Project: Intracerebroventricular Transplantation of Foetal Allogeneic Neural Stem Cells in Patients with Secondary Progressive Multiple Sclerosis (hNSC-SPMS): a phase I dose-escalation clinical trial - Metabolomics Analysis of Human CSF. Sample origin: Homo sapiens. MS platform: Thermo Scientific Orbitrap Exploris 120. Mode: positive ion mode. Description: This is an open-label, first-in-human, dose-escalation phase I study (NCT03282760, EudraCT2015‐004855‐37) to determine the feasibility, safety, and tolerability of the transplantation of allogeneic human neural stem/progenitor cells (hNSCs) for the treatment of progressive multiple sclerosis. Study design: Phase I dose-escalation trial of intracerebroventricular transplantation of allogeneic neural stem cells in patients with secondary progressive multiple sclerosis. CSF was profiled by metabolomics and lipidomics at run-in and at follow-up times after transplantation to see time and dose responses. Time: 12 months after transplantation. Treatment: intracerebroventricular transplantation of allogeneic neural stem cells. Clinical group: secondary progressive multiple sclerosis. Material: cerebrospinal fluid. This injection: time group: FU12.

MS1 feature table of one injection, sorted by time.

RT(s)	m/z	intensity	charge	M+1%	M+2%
116	112.520	7.9e4	-	-	-
116	132.531	7.2e4	-	-	-
116	313.162	6.1e4	-	-	-
116	183.988	5.4e4	-	-	-
116	141.959	8.5e5	-	-	-
116	90.977	7.9e5	-	-	-
116	302.020	5.0e5	-	-	-
116	166.112	3.4e5	-	-	-
116	158.964	3.2e5	-	-	-
116	224.162	2.7e5	-	-	-
116	159.969	2.7e5	-	-	-
116	140.107	2.4e5	-	-	-
116	199.169	2.0e5	-	-	-
116	172.956	1.9e5	-	-	-
116	232.985	1.8e5	-	-	-
116	383.218	1.8e5	-	-	-
116	135.003	1.7e5	-	-	-
116	283.030	1.6e5	-	-	-
116	341.033	1.3e5	-	-	-
116	295.190	1.3e5	-	-	-
116	180.990	1.2e5	-	-	-
116	80.948	1.2e5	-	-	-
116	186.981	9.8e4	-	-	-
116	200.972	7.7e4	-	-	-
116	345.188	6.9e4	-	-	-
117	168.055	7.6e5	-	-	-
117	177.040	7.1e5	-	-	-
117	150.044	5.5e5	-	-	-
117	169.035	4.5e5	-	-	-
117	191.071	3.7e5	-	-	-
117	205.131	2.9e5	-	-	-
117	192.051	2.6e5	-	-	-
117	151.024	2.2e5	-	-	-
117	207.087	1.5e5	-	-	-
117	174.040	1.5e5	-	-	-
117	187.133	1.4e5	-	-	-
117	184.170	8.1e4	-	-	-
117	151.112	6.4e4	-	-	-
117	174.953	6.1e4	-	-	-
117	669.175	6.0e4	-	-	-
117	205.083	5.1e4	-	-	-
117	309.227	7.0e5	1	16	-
117	266.173	4.2e5	-	-	-
117	279.120	2.4e5	-	-	-
117	109.522	2.3e5	-	-	-
117	244.191	2.3e5	-	-	-
117	131.534	1.9e5	-	-	-
117	128.107	9.7e4	-	-	-
117	274.165	9.7e4	-	-	-
117	296.183	7.4e4	-	-	-
117	371.240	2.3e5	-	-	-
117	118.528	2.2e5	-	-	-
117	349.258	1.8e5	-	-	-
117	295.227	1.3e5	-	-	-
117	486.343	1.2e5	-	-	-
117	227.175	1.2e5	-	-	-
117	307.151	1.2e5	-	-	-
117	313.237	1.1e5	-	-	-
117	202.144	8.3e4	-	-	-
117	101.096	5.5e4	-	-	-
117	207.099	5.0e5	1	9	-
117	88.509	1.4e5	-	-	-
117	181.122	1.3e5	-	-	-
117	279.156	1.3e5	-	-	-
117	262.141	1.3e5	-	-	-
117	281.136	1.2e5	-	-	-
117	271.115	1.1e5	-	-	-
117	197.117	1.0e5	-	-	-
117	293.136	1.0e5	-	-	-
117	89.060	1.0e5	-	-	-
117	192.175	8.0e4	-	-	-
117	247.227	8.0e4	-	-	-
117	283.188	7.1e4	-	-	-
117	631.192	6.9e4	-	-	-
117	427.221	5.1e4	-	-	-
118	177.127	6.7e5	-	-	-
118	198.149	6.1e5	-	-	-
118	252.157	5.7e5	-	-	-
118	230.175	5.6e5	-	-	-
118	107.070	2.5e5	-	-	-
118	301.162	1.8e5	-	-	-
118	235.154	1.7e5	-	-	-
118	123.964	1.7e5	-	-	-
118	103.956	1.5e5	-	-	-
118	101.060	9.5e4	-	-	-
118	199.096	7.4e4	-	-	-
118	703.215	6.4e4	-	-	-
118	207.159	8.6e5	-	-	-
118	367.209	3.7e5	-	-	-
118	121.966	2.9e5	-	-	-
118	147.984	1.3e5	-	-	-
118	228.196	9.3e4	-	-	-
118	500.358	8.1e4	-	-	-
118	225.149	7.5e4	-	-	-
118	112.520	7.3e4	-	-	-
118	195.102	5.7e4	-	-	-
118	279.204	8.4e5	-	-	-
118	257.222	5.2e5	-	-	-
118	251.162	3.0e5	-	-	-
118	329.193	2.7e5	-	-	-
